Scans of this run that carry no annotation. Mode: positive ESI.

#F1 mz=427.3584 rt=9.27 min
427.358 (999), 425.384 (447), 243.208 (188), 113.127 (173), 273.154 (173), 215.139 (171), 375.405 (166), 205.197 (158), 239.178 (148), 244.214 (146), 425.305 (146), 206.170 (133), 123.085 (130), 159.117 (128)

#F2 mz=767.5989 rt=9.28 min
767.601 (999), 765.591 (305), 750.582 (79), 236.146 (66), 337.113 (61), 746.584 (61), 113.075 (58), 747.609 (55), 307.265 (44), 487.370 (42), 472.367 (41), 501.354 (38), 123.104 (37), 638.470 (34)

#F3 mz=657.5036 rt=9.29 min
657.497 (999), 655.504 (379), 308.260 (236), 413.288 (107), 637.523 (87), 251.233 (67), 401.205 (50), 339.290 (49), 655.361 (49), 280.263 (48), 403.252 (48), 309.265 (47), 225.218 (45), 399.219 (44)

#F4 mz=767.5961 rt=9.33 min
767.585 (999), 765.586 (520), 236.146 (181), 765.500 (144), 283.258 (91), 195.002 (90), 475.347 (68), 750.583 (51), 750.564 (50), 337.103 (42), 573.467 (42), 411.345 (41), 764.632 (39), 211.121 (35)

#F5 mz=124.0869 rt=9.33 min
124.086 (999), 123.088 (215), 123.953 (150), 123.976 (55)

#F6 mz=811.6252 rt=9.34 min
811.622 (999), 809.605 (629), 264.262 (159), 792.680 (80), 225.120 (67), 213.112 (63), 652.574 (59), 203.187 (58), 793.587 (58), 266.283 (57), 283.276 (57), 422.290 (56), 184.042 (54), 409.729 (54)

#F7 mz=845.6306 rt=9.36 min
845.628 (999), 680.616 (305), 278.245 (154), 662.607 (126), 681.578 (122), 680.550 (106), 681.637 (85), 808.005 (73), 843.638 (62), 262.203 (61), 663.606 (60), 843.570 (53), 842.639 (50), 279.229 (47)

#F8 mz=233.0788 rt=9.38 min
233.081 (999), 233.042 (175), 233.173 (72)

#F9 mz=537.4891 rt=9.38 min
537.485 (999), 262.247 (548), 518.495 (512), 263.248 (510), 519.479 (274), 280.255 (193), 161.124 (186), 262.182 (175), 239.239 (121), 282.281 (121), 111.089 (120), 264.256 (116), 175.150 (104), 280.282 (102)

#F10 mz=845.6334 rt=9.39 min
845.636 (999), 680.630 (581), 662.622 (297), 681.640 (266), 843.572 (142), 843.643 (117), 278.243 (114), 807.920 (107), 261.237 (102), 662.579 (102), 808.007 (96), 682.654 (88), 233.162 (86), 841.572 (86)

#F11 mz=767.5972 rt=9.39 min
765.590 (999), 311.256 (275), 313.273 (245), 339.291 (238), 575.494 (211), 337.282 (194), 751.604 (193), 340.280 (187), 750.594 (185), 236.151 (161), 236.121 (160), 283.258 (148), 337.251 (138), 474.387 (138)

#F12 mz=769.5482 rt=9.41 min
313.275 (999), 767.612 (955), 575.511 (500), 766.566 (490), 337.276 (457), 236.149 (320), 767.532 (313), 339.285 (296), 474.383 (261), 475.394 (249), 750.604 (248), 263.242 (230), 734.593 (228), 751.580 (197)

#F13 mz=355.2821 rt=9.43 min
355.277 (999), 353.189 (161), 141.077 (131), 95.088 (79), 277.139 (63), 292.047 (63), 328.920 (44)

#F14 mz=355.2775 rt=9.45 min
353.228 (999), 121.062 (847), 209.186 (694), 353.202 (677), 175.805 (525)

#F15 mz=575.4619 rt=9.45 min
575.461 (999), 319.216 (150), 573.491 (148), 195.135 (145), 277.211 (143), 252.200 (127), 337.101 (114), 159.109 (96), 167.150 (95), 295.227 (89), 365.154 (89), 321.229 (84), 230.168 (80), 121.096 (79)

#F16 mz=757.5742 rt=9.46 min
757.578 (999), 753.602 (62), 755.512 (43), 411.368 (41), 755.578 (40), 754.609 (34), 236.145 (33), 754.579 (32), 445.238 (32), 227.200 (24), 736.630 (24), 243.199 (24), 654.611 (24), 184.076 (23)

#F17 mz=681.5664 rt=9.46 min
365.135 (999), 679.545 (990), 681.563 (708), 337.100 (379), 679.483 (257), 366.132 (145), 399.290 (136), 678.508 (135), 678.562 (90), 252.179 (75), 149.140 (74), 309.144 (74), 338.127 (70), 397.292 (67)

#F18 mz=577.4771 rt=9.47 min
577.475 (999), 575.435 (123), 297.249 (115), 575.470 (78), 575.399 (71), 278.202 (55), 337.112 (55), 265.248 (53), 278.233 (52), 263.239 (46), 173.117 (45), 407.354 (42), 295.229 (42), 190.109 (40)

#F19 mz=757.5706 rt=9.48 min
755.601 (999), 754.613 (651), 755.536 (487), 753.585 (416), 735.581 (348), 629.374 (332), 736.591 (332), 755.477 (327), 501.295 (302), 471.320 (298), 754.374 (286), 411.241 (281), 161.137 (277), 279.166 (273)

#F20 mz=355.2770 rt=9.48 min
355.281 (999), 353.343 (71), 174.139 (66)

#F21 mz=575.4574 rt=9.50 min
575.464 (999), 319.225 (277), 320.230 (105), 365.146 (101), 319.178 (87), 573.476 (83), 195.140 (58), 405.380 (58), 196.146 (40), 227.206 (38), 296.237 (38), 459.390 (35), 140.181 (35), 137.101 (34)

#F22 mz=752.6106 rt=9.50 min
752.607 (999), 236.150 (528), 734.585 (491), 734.599 (487), 735.597 (423), 227.196 (302), 750.572 (269), 749.518 (222), 750.608 (181), 411.365 (150), 262.242 (145), 238.231 (136), 473.335 (136), 748.544 (135)

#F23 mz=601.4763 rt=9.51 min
601.471 (999), 599.473 (898), 599.430 (345), 227.203 (290), 365.144 (253), 321.232 (197), 261.101 (193), 319.222 (171), 598.460 (152), 211.209 (139), 563.500 (139), 365.004 (129), 599.361 (129), 317.197 (126)

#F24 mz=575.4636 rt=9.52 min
575.460 (999), 319.214 (381), 163.120 (142), 295.224 (139), 127.076 (125), 195.138 (123), 165.156 (116), 233.020 (99), 213.150 (94), 289.174 (94), 191.150 (87), 247.244 (87), 208.131 (83), 227.206 (83)

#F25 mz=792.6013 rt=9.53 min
792.595 (999), 205.158 (46), 790.614 (43), 309.278 (42), 790.581 (42), 339.309 (39), 482.320 (34), 209.140 (31), 789.571 (31), 623.497 (30), 149.102 (30), 146.121 (29), 236.152 (29), 83.975 (29)

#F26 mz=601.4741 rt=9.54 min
319.226 (999), 599.472 (757), 343.207 (520), 227.193 (452), 347.230 (326), 411.343 (326), 227.165 (289), 389.231 (284), 365.133 (279), 236.144 (273), 333.278 (268), 311.272 (258), 319.193 (258), 309.281 (242)

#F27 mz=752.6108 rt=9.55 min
734.591 (999), 236.147 (820), 474.391 (279), 750.551 (277), 749.598 (274), 735.607 (251), 498.380 (201), 749.553 (171), 472.362 (167), 227.200 (155), 470.340 (155), 177.114 (148), 262.254 (144), 145.098 (140)

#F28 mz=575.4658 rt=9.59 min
575.463 (999), 319.222 (263), 227.195 (196), 365.140 (181), 250.175 (153), 337.094 (140), 228.212 (121), 397.361 (121), 334.161 (114), 291.179 (110), 262.109 (101), 294.198 (99), 333.172 (99), 234.201 (97)

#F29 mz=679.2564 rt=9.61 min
365.141 (999), 337.106 (795), 677.531 (377), 338.117 (270), 677.469 (168), 366.137 (133), 399.353 (122), 659.586 (105), 309.692 (89), 367.353 (86), 405.325 (86), 550.176 (84), 323.218 (75), 262.206 (67)

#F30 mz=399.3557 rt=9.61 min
399.361 (999), 109.086 (236), 397.316 (197), 178.127 (169), 397.387 (158), 397.257 (155), 303.301 (135), 151.113 (124), 163.137 (124), 177.129 (104), 213.154 (96), 337.099 (70), 381.355 (48), 370.932 (37)

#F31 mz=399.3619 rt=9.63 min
360.990 (999), 379.344 (895), 397.267 (790), 369.191 (775), 261.117 (671), 381.355 (611), 303.294 (552), 379.313 (507), 104.891 (477), 396.947 (417)

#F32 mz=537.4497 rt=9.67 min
537.450 (999), 282.276 (109), 283.296 (95), 270.276 (83), 426.704 (82), 471.783 (68), 245.807 (66), 318.796 (61), 535.444 (58), 489.794 (54), 518.455 (54), 518.401 (51), 534.490 (46), 336.814 (36)

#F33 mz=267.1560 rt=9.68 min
267.155 (999), 135.117 (151), 220.083 (98), 250.155 (90)

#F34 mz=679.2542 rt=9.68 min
365.137 (999), 337.102 (390), 366.139 (274), 338.106 (162), 676.545 (81), 262.241 (80), 178.803 (78), 677.548 (75), 337.045 (70), 677.504 (66), 285.225 (63), 137.099 (62), 281.233 (58), 676.583 (57)

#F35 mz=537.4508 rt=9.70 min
537.446 (999), 489.793 (78), 278.275 (58), 255.152 (56), 209.074 (55), 274.773 (48), 280.253 (46), 111.119 (46), 239.145 (40), 255.230 (40), 535.424 (35), 535.479 (35), 531.537 (34), 522.357 (31)

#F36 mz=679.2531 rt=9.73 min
365.134 (999), 337.103 (708), 338.088 (170), 677.526 (125), 365.027 (103), 273.244 (95), 367.127 (89), 405.364 (85), 597.953 (84), 283.243 (83), 675.512 (83), 281.102 (82), 366.120 (79), 366.173 (79)

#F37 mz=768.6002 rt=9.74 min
236.149 (999), 768.604 (975), 750.562 (524), 750.585 (492), 751.588 (352), 734.589 (343), 474.383 (312), 195.007 (307), 735.563 (229), 496.367 (210), 121.107 (191), 472.346 (191), 218.149 (179), 474.320 (176)

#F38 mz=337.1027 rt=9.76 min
337.105 (999), 335.186 (14), 333.360 (6)

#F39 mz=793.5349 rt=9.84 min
793.547 (999), 776.600 (230), 790.588 (226), 511.278 (150), 236.143 (139), 617.498 (133), 777.608 (130), 776.642 (128), 709.513 (121), 538.305 (119), 791.562 (119), 495.839 (117), 365.343 (111), 500.389 (111)

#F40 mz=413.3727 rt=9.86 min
413.370 (999), 109.065 (251), 94.077 (196), 97.068 (185), 123.117 (176), 231.147 (154), 316.260 (119), 395.313 (117), 163.120 (115), 247.243 (112), 187.153 (101), 259.212 (101), 297.257 (97), 175.135 (93)

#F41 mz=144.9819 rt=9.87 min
144.980 (999), 121.967 (768), 121.931 (106), 128.034 (44), 136.864 (29), 103.949 (28), 131.963 (24), 122.938 (21)

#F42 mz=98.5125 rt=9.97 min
97.011 (999), 96.019 (974), 87.004 (912), 89.963 (599), 90.951 (599), 92.945 (400)

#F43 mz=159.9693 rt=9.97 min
159.971 (999), 89.962 (244), 150.986 (237), 130.950 (206), 116.981 (196), 151.988 (196), 118.966 (192), 146.958 (185), 116.956 (165), 139.884 (161), 117.959 (158), 131.960 (158), 150.960 (144), 142.949 (137)

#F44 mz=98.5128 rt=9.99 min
87.006 (999), 96.010 (549), 90.948 (387), 97.002 (373), 90.919 (324)

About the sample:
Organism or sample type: Homo sapiens
MS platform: maXis
Preparation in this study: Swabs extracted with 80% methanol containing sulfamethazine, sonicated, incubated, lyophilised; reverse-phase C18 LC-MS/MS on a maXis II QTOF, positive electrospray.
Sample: method: reverse phase C18, positive ESI, maXis II; extract: 80% methanol; material: skin swab; treatment: decomposition of donor body outdoors; clinical group: deceased
Title: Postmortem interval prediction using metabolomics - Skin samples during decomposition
